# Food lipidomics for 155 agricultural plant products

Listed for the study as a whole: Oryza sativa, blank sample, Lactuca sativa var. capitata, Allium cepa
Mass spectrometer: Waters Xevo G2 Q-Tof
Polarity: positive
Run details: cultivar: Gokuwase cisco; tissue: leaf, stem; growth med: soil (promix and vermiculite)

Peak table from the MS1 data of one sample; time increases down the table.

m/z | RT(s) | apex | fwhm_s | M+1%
690.507 | 522 | 7.8e2 | 6 | -
169.135 | 522 | 5.6e2 | 10 | -
167.036 | 522 | 3.8e2 | 4 | -
231.208 | 522 | 3.5e2 | 2 | -
190.958 | 522 | 7.5e2 | 4 | -
863.776 | 522 | 5.3e2 | 4 | -
279.164 | 522 | 4.6e2 | 2 | -
427.381 | 522 | 3.2e2 | 2 | -
895.536 | 522 | 3.1e2 | 3 | -
852.791 | 522 | 2.9e2 | 3 | 66
871.558 | 522 | 1.3e3 | 5 | -
714.491 | 522 | 6.4e2 | 4 | -
125.111 | 522 | 3.7e2 | 3 | -
762.777 | 522 | 3.4e2 | 2 | -
199.177 | 522 | 3.2e2 | 5 | -
392.772 | 523 | 3.5e2 | 5 | -
736.748 | 523 | 2.9e2 | 4 | -
826.771 | 523 | 8.0e2 | 7 | 77
1020.866 | 523 | 5.2e2 | 4 | 63
850.592 | 523 | 3.0e2 | 6 | -
538.458 | 524 | 3.7e2 | 4 | -
593.622 | 524 | 1.6e3 | 4 | 50
710.726 | 524 | 9.4e2 | 3 | -
675.696 | 524 | 8.3e2 | 5 | -
784.560 | 524 | 6.3e2 | 4 | -
582.617 | 524 | 5.2e2 | 4 | -
756.545 | 524 | 4.5e2 | 9 | -
850.793 | 524 | 3.4e2 | 2 | -
1291.198 | 525 | 1.3e3 | 5 | 89
1247.245 | 525 | 1.2e3 | 4 | 109
682.649 | 525 | 4.4e2 | 7 | -
427.375 | 525 | 4.0e2 | 9 | -
203.180 | 525 | 3.2e2 | 6 | -
1247.230 | 525 | 1.4e3 | 5 | 94
1275.194 | 525 | 1.2e3 | 5 | -
965.810 | 525 | 9.6e2 | 9 | 69
950.832 | 525 | 8.0e2 | 3 | 79
712.486 | 525 | 7.0e2 | 3 | -
928.820 | 525 | 5.0e2 | 4 | 57
392.289 | 525 | 4.7e2 | 7 | -
191.178 | 525 | 3.2e2 | 5 | -
1274.172 | 526 | 1.2e3 | 5 | 119
690.492 | 526 | 1.2e3 | 3 | -
825.758 | 526 | 8.0e2 | 4 | -
893.552 | 526 | 6.9e2 | 2 | -
1023.874 | 526 | 4.5e2 | 3 | -
259.241 | 526 | 4.4e2 | 3 | -
785.558 | 527 | 6.1e2 | 4 | -
778.752 | 527 | 4.2e2 | 3 | 71
695.664 | 527 | 4.2e2 | 4 | -
747.599 | 527 | 3.2e2 | 4 | -
994.855 | 527 | 1.5e3 | 7 | -
792.753 | 527 | 5.2e2 | 3 | -
695.645 | 527 | 4.3e2 | 6 | -
655.633 | 527 | 4.2e2 | 6 | -
715.492 | 527 | 3.4e2 | 6 | -
695.473 | 527 | 3.0e2 | 6 | -
922.863 | 527 | 2.9e2 | 4 | -
995.874 | 528 | 1.4e3 | 2 | 23
866.778 | 528 | 4.0e2 | 4 | -
231.211 | 528 | 3.0e2 | 5 | -
477.444 | 528 | 6.8e2 | 6 | -
784.543 | 528 | 6.1e2 | 5 | -
839.586 | 528 | 5.6e2 | 7 | -
966.798 | 528 | 5.6e2 | 3 | -
996.850 | 528 | 3.0e2 | 4 | -
494.470 | 528 | 8.1e2 | 6 | -
692.619 | 528 | 5.1e2 | 2 | -
217.193 | 528 | 4.2e2 | 4 | -
841.568 | 528 | 4.1e2 | 4 | 78
279.161 | 528 | 3.9e2 | 4 | -
611.664 | 528 | 3.6e2 | 3 | -
393.280 | 528 | 3.6e2 | 4 | -
1293.196 | 528 | 3.6e2 | 3 | -
855.761 | 528 | 3.3e2 | 5 | -
384.368 | 529 | 7.3e2 | 3 | -
1006.854 | 529 | 4.8e2 | 4 | -
753.695 | 529 | 4.0e2 | 3 | -
893.822 | 529 | 3.7e2 | 2 | -
791.732 | 529 | 9.5e2 | 2 | -
995.854 | 529 | 8.0e2 | 1 | -
714.505 | 529 | 7.8e2 | 7 | 72
840.761 | 529 | 5.6e2 | 2 | -
782.557 | 529 | 5.5e2 | 7 | -
780.559 | 529 | 4.2e2 | 3 | -
217.197 | 529 | 3.6e2 | 9 | -
967.845 | 529 | 3.0e2 | 2 | -
1113.774 | 530 | 4.5e2 | 4 | -
338.347 | 530 | 3.9e2 | 4 | -
1291.229 | 530 | 3.4e2 | 1 | -
691.645 | 530 | 3.3e2 | 3 | -
892.800 | 530 | 3.1e2 | 3 | -
964.811 | 530 | 1.6e3 | 8 | 84
894.833 | 530 | 8.8e2 | 2 | -
952.841 | 530 | 7.8e2 | 2 | -
777.727 | 530 | 4.7e2 | 2 | -
928.810 | 530 | 4.4e2 | 1 | -
747.613 | 530 | 3.8e2 | 6 | -
894.555 | 530 | 3.4e2 | 1 | -
695.647 | 530 | 3.1e2 | 2 | -
449.338 | 530 | 2.9e2 | 2 | -
749.625 | 530 | 1.2e3 | 2 | 70
752.745 | 530 | 4.6e2 | 3 | -
953.828 | 530 | 4.6e2 | 2 | -
687.617 | 530 | 3.2e2 | 2 | -
1139.953 | 530 | 2.9e2 | 2 | -
749.612 | 530 | 1.0e3 | 5 | -
1005.852 | 530 | 9.3e2 | 4 | -
147.933 | 530 | 7.8e2 | 5 | -
793.774 | 530 | 4.7e2 | 2 | -
712.500 | 530 | 3.9e2 | 2 | -
575.509 | 530 | 3.6e2 | 2 | -
781.546 | 530 | 3.6e2 | 2 | -
538.445 | 530 | 2.8e2 | 2 | -
871.582 | 531 | 1.3e3 | 2 | -
851.807 | 531 | 7.8e2 | 3 | -
392.295 | 531 | 6.3e2 | 5 | -
1113.745 | 531 | 4.5e2 | 2 | -
776.736 | 531 | 4.3e2 | 5 | -
891.809 | 531 | 4.0e2 | 1 | -
1027.863 | 531 | 3.7e2 | 4 | -
691.503 | 531 | 3.5e2 | 2 | -
780.530 | 531 | 3.3e2 | 2 | -
1050.921 | 531 | 3.0e2 | 4 | -
782.578 | 531 | 5.6e2 | 1 | 47
129.105 | 531 | 3.4e2 | 2 | -
1111.762 | 531 | 3.2e2 | 2 | -
1050.894 | 531 | 2.9e2 | 2 | -
968.836 | 531 | 2.9e2 | 2 | -
994.881 | 531 | 1.0e3 | 3 | -
691.623 | 531 | 9.2e2 | 7 | -
338.338 | 531 | 4.3e2 | 2 | -
1064.931 | 531 | 9.3e2 | 5 | 84
190.962 | 531 | 6.8e2 | 2 | -
169.133 | 531 | 5.9e2 | 2 | -
793.753 | 531 | 3.4e2 | 7 | -
788.718 | 531 | 3.1e2 | 2 | -
537.436 | 532 | 8.0e2 | 2 | -
881.612 | 532 | 6.8e2 | 2 | -
535.431 | 532 | 5.5e2 | 2 | -
839.788 | 532 | 4.3e2 | 1 | -
824.755 | 532 | 3.8e2 | 2 | -
829.701 | 532 | 2.9e2 | 3 | -
893.802 | 532 | 7.8e2 | 4 | -
893.531 | 532 | 5.6e2 | 2 | -
917.828 | 532 | 4.4e2 | 2 | -
804.758 | 532 | 3.4e2 | 4 | -
149.026 | 532 | 6.7e2 | 5 | -
927.812 | 532 | 4.7e2 | 1 | -
167.033 | 532 | 3.9e2 | 2 | -
207.161 | 532 | 3.2e2 | 10 | -
836.726 | 532 | 3.0e2 | 2 | -
792.758 | 532 | 1.2e3 | 2 | -
188.959 | 532 | 9.7e2 | 6 | -
695.461 | 532 | 3.5e2 | 5 | -
411.396 | 532 | 3.3e2 | 2 | -
190.958 | 533 | 9.7e2 | 3 | -
149.933 | 533 | 9.0e2 | 6 | -
171.148 | 533 | 3.4e2 | 3 | -
562.532 | 533 | 7.1e2 | 3 | -
149.925 | 533 | 6.7e2 | 3 | -
1048.902 | 533 | 6.0e2 | 3 | -
706.642 | 533 | 6.0e2 | 5 | -
784.556 | 533 | 5.0e2 | 3 | -
749.626 | 533 | 4.9e2 | 3 | -
833.787 | 533 | 4.3e2 | 2 | -
818.776 | 533 | 4.0e2 | 2 | -
964.818 | 533 | 3.8e2 | 3 | -
839.806 | 533 | 3.2e2 | 2 | -
732.665 | 533 | 3.0e2 | 1 | -
395.366 | 534 | 1.1e3 | 5 | -
712.489 | 534 | 9.8e2 | 3 | -
918.841 | 534 | 6.1e2 | 2 | -
636.656 | 534 | 4.3e2 | 4 | -
758.594 | 534 | 3.8e2 | 1 | -
183.147 | 534 | 3.6e2 | 7 | -
766.653 | 534 | 2.8e2 | 3 | -
190.953 | 534 | 5.5e2 | 1 | -
169.137 | 534 | 5.2e2 | 2 | -
397.382 | 534 | 5.0e2 | 2 | -
759.581 | 534 | 3.7e2 | 14 | -
838.789 | 534 | 3.6e2 | 2 | -
893.552 | 534 | 6.9e2 | 5 | -
1064.940 | 534 | 3.6e2 | 1 | -
881.612 | 535 | 5.7e2 | 2 | -
814.764 | 535 | 5.1e2 | 3 | -
618.616 | 535 | 4.5e2 | 2 | -
694.633 | 535 | 3.0e2 | 2 | -
838.777 | 535 | 7.5e2 | 1 | -
617.611 | 535 | 6.6e2 | 3 | -
758.577 | 535 | 6.0e2 | 6 | -
171.151 | 535 | 5.4e2 | 2 | -
904.827 | 535 | 3.8e2 | 2 | -
338.346 | 535 | 3.5e2 | 5 | -
675.610 | 536 | 1.5e3 | 5 | 61
919.842 | 536 | 5.1e2 | 2 | -
978.840 | 536 | 3.6e2 | 3 | -
879.799 | 536 | 3.4e2 | 3 | -
425.806 | 536 | 3.1e2 | 3 | -
890.041 | 536 | 1.0e3 | 8 | -
917.835 | 536 | 4.4e2 | 1 | -
873.590 | 536 | 3.5e2 | 3 | -
199.167 | 536 | 2.8e2 | 7 | -
690.622 | 536 | 7.7e2 | 3 | -
1227.847 | 536 | 5.0e2 | 3 | -
782.565 | 536 | 4.2e2 | 3 | -
678.613 | 536 | 3.3e2 | 1 | -
894.571 | 536 | 8.5e2 | 1 | -
190.955 | 537 | 7.7e2 | 2 | -
891.042 | 537 | 6.0e2 | 4 | 86
758.553 | 537 | 5.3e2 | 3 | -
706.649 | 537 | 5.1e2 | 3 | -
697.590 | 537 | 4.9e2 | 8 | -
1008.819 | 537 | 4.9e2 | 2 | -
697.481 | 537 | 3.8e2 | 3 | -
151.124 | 537 | 3.6e2 | 2 | -
810.788 | 537 | 1.4e3 | 4 | -
878.806 | 537 | 8.8e2 | 8 | -
147.929 | 537 | 8.3e2 | 5 | -
149.929 | 537 | 6.8e2 | 2 | -
890.062 | 537 | 6.5e2 | 4 | -
705.636 | 537 | 4.4e2 | 3 | -
713.563 | 537 | 4.2e2 | 2 | -
780.544 | 537 | 4.1e2 | 2 | -
410.383 | 537 | 4.0e2 | 5 | -
392.287 | 537 | 3.0e2 | 4 | -
1368.255 | 537 | 6.8e2 | 7 | -
149.022 | 537 | 6.1e2 | 7 | -
575.505 | 537 | 3.5e2 | 6 | -
392.270 | 537 | 3.3e2 | 1 | -
395.368 | 537 | 1.2e3 | 7 | -
889.546 | 537 | 1.2e3 | 4 | 89
734.681 | 537 | 1.0e3 | 8 | -
829.725 | 537 | 4.7e2 | 3 | -
688.492 | 537 | 3.8e2 | 6 | -
677.615 | 537 | 3.0e2 | 2 | -
784.510 | 537 | 3.0e2 | 4 | -
830.716 | 538 | 5.6e2 | 4 | -
892.535 | 538 | 5.4e2 | 4 | -
894.549 | 538 | 4.5e2 | 7 | -
808.554 | 538 | 3.9e2 | 4 | 69
149.028 | 538 | 2.9e2 | 5 | -
733.651 | 538 | 6.9e2 | 5 | -
893.533 | 538 | 6.8e2 | 4 | -
811.807 | 538 | 6.0e2 | 4 | -
781.526 | 538 | 5.5e2 | 5 | -
793.751 | 538 | 4.2e2 | 5 | -
783.502 | 538 | 3.6e2 | 5 | -
881.622 | 539 | 1.3e3 | 5 | -
562.536 | 539 | 1.2e3 | 7 | -
339.305 | 539 | 4.4e2 | 4 | -
271.238 | 539 | 4.2e2 | 4 | -
562.512 | 539 | 3.4e2 | 6 | -
819.779 | 539 | 3.2e2 | 4 | -
760.573 | 539 | 3.1e2 | 4 | -
902.809 | 540 | 1.4e3 | 5 | 53
1367.234 | 540 | 8.1e2 | 5 | -
903.841 | 540 | 6.3e2 | 7 | -
1369.248 | 540 | 5.2e2 | 3 | -
803.767 | 540 | 3.9e2 | 7 | -
735.670 | 540 | 3.4e2 | 5 | -
327.302 | 540 | 9.2e2 | 6 | -
795.708 | 540 | 6.7e2 | 7 | -
781.546 | 540 | 6.1e2 | 5 | -
733.662 | 540 | 5.7e2 | 9 | -
880.613 | 540 | 5.4e2 | 5 | -
804.763 | 540 | 4.2e2 | 6 | -
944.865 | 540 | 3.6e2 | 5 | -
563.545 | 541 | 5.6e2 | 5 | -
285.254 | 541 | 4.3e2 | 4 | -
463.427 | 541 | 4.2e2 | 3 | -
720.658 | 541 | 4.0e2 | 7 | -
781.488 | 541 | 3.3e2 | 6 | -
783.479 | 541 | 3.0e2 | 6 | -
734.675 | 542 | 7.6e2 | 5 | -
882.620 | 542 | 5.5e2 | 7 | -
796.695 | 542 | 4.0e2 | 5 | -
680.626 | 542 | 3.8e2 | 5 | -
689.487 | 542 | 3.5e2 | 5 | -
763.762 | 542 | 3.2e2 | 5 | -
177.164 | 542 | 2.9e2 | 4 | -
763.746 | 543 | 5.4e2 | 3 | -
735.688 | 543 | 5.2e2 | 5 | -
780.776 | 543 | 4.1e2 | 4 | -
682.652 | 543 | 3.3e2 | 7 | -
410.380 | 543 | 1.2e3 | 6 | -
714.511 | 543 | 7.6e2 | 10 | -
706.664 | 543 | 3.4e2 | 6 | -
716.520 | 543 | 3.3e2 | 3 | -
967.839 | 544 | 4.0e2 | 1 | -
781.511 | 544 | 3.7e2 | 2 | -
1357.258 | 544 | 3.5e2 | 4 | -
1022.905 | 544 | 1.4e3 | 1 | 49
1064.933 | 544 | 3.6e2 | 2 | -
802.778 | 544 | 3.6e2 | 1 | -
410.391 | 544 | 7.8e2 | 6 | -
169.132 | 544 | 6.6e2 | 10 | -
819.795 | 544 | 4.2e2 | 2 | -
833.751 | 544 | 4.1e2 | 2 | -
756.553 | 544 | 4.0e2 | 2 | -
907.536 | 544 | 3.3e2 | 3 | -
706.650 | 544 | 7.9e2 | 6 | -
690.710 | 544 | 6.8e2 | 2 | -
691.508 | 544 | 4.0e2 | 4 | -
707.663 | 544 | 3.9e2 | 5 | -
142.125 | 544 | 3.6e2 | 1 | -
720.667 | 544 | 3.3e2 | 3 | -
994.863 | 544 | 3.2e2 | 2 | -
756.540 | 544 | 2.8e2 | 7 | -
661.661 | 545 | 9.7e2 | 3 | -
712.494 | 545 | 7.3e2 | 4 | 56
125.105 | 545 | 6.1e2 | 3 | -
1063.934 | 545 | 4.2e2 | 2 | -
449.332 | 545 | 3.2e2 | 2 | -
149.930 | 545 | 8.7e2 | 3 | -
190.959 | 545 | 7.9e2 | 4 | -
893.544 | 545 | 5.5e2 | 5 | -
902.826 | 545 | 4.5e2 | 3 | -
392.288 | 545 | 4.4e2 | 1 | -
928.860 | 545 | 9.0e2 | 2 | -
872.606 | 545 | 3.8e2 | 1 | -
410.386 | 546 | 1.2e3 | 3 | 19
690.485 | 546 | 5.4e2 | 3 | -
338.334 | 546 | 3.2e2 | 2 | -
782.587 | 546 | 2.9e2 | 2 | -
219.173 | 546 | 2.8e2 | 4 | -
716.530 | 546 | 3.6e2 | 2 | -
966.835 | 546 | 3.6e2 | 1 | -
707.650 | 546 | 2.9e2 | 2 | -
188.957 | 546 | 9.8e2 | 6 | -
969.877 | 546 | 3.1e2 | 2 | -
279.162 | 546 | 5.2e2 | 3 | -
535.437 | 546 | 3.0e2 | 2 | -
537.439 | 547 | 7.7e2 | 8 | -
643.642 | 547 | 4.6e2 | 2 | -
425.796 | 547 | 3.6e2 | 2 | -
928.830 | 547 | 1.3e3 | 3 | 71
756.561 | 547 | 4.0e2 | 3 | -
647.673 | 547 | 3.7e2 | 3 | 60
850.597 | 547 | 3.0e2 | 4 | -
758.568 | 547 | 6.4e2 | 6 | -
892.538 | 547 | 5.4e2 | 3 | -
1307.910 | 548 | 5.4e2 | 2 | -
129.101 | 548 | 4.2e2 | 6 | -
338.340 | 548 | 3.1e2 | 2 | -
833.730 | 548 | 2.9e2 | 2 | -
994.847 | 548 | 8.3e2 | 3 | -
857.808 | 548 | 6.0e2 | 1 | -
167.030 | 548 | 5.0e2 | 3 | -
898.828 | 548 | 3.9e2 | 5 | -
1067.700 | 548 | 3.4e2 | 2 | -
716.527 | 548 | 3.0e2 | 2 | -
1249.040 | 548 | 2.9e2 | 1 | -
715.509 | 548 | 2.8e2 | 2 | -
855.816 | 548 | 4.8e2 | 2 | -
1033.903 | 548 | 3.6e2 | 2 | -
536.435 | 548 | 1.4e3 | 14 | -
980.886 | 548 | 1.3e3 | 1 | -
831.708 | 548 | 9.2e2 | 2 | -
535.417 | 548 | 7.7e2 | 2 | -
681.640 | 548 | 3.5e2 | 2 | -
241.205 | 548 | 3.2e2 | 2 | -
872.579 | 549 | 1.1e3 | 8 | -
147.931 | 549 | 1.0e3 | 8 | -
890.068 | 549 | 7.2e2 | 2 | -
928.856 | 549 | 5.0e2 | 2 | -
829.699 | 549 | 4.2e2 | 2 | -
688.489 | 549 | 2.9e2 | 4 | -
980.849 | 549 | 1.1e3 | 2 | -
149.930 | 549 | 9.4e2 | 4 | -
1069.744 | 549 | 7.3e2 | 5 | -
893.542 | 549 | 6.0e2 | 2 | -
834.744 | 549 | 3.0e2 | 5 | -
784.540 | 549 | 2.9e2 | 2 | -
1006.876 | 549 | 4.8e2 | 1 | -
714.534 | 549 | 3.2e2 | 2 | -
714.495 | 549 | 8.1e2 | 4 | -
995.870 | 549 | 6.3e2 | 4 | -
149.019 | 549 | 5.6e2 | 2 | -
171.146 | 549 | 4.1e2 | 2 | -
870.818 | 550 | 1.2e3 | 5 | 64
1048.907 | 550 | 6.8e2 | 3 | 35
1020.945 | 550 | 4.4e2 | 4 | -
1068.747 | 550 | 4.4e2 | 2 | -
999.812 | 550 | 3.6e2 | 1 | -
1006.912 | 550 | 3.5e2 | 4 | -
869.806 | 550 | 1.3e3 | 4 | -
1021.906 | 550 | 9.9e2 | 3 | -
783.572 | 550 | 5.7e2 | 2 | -
981.887 | 550 | 5.7e2 | 4 | -
929.841 | 550 | 4.4e2 | 2 | -
1070.735 | 550 | 4.3e2 | 3 | -
712.474 | 550 | 3.3e2 | 3 | -
850.769 | 550 | 8.7e2 | 5 | -
890.776 | 550 | 3.0e2 | 2 | -
1019.890 | 550 | 1.4e3 | 3 | -
1067.735 | 550 | 5.5e2 | 5 | -
155.120 | 550 | 3.2e2 | 4 | -
1036.925 | 550 | 2.9e2 | 3 | -
782.573 | 551 | 5.2e2 | 3 | -
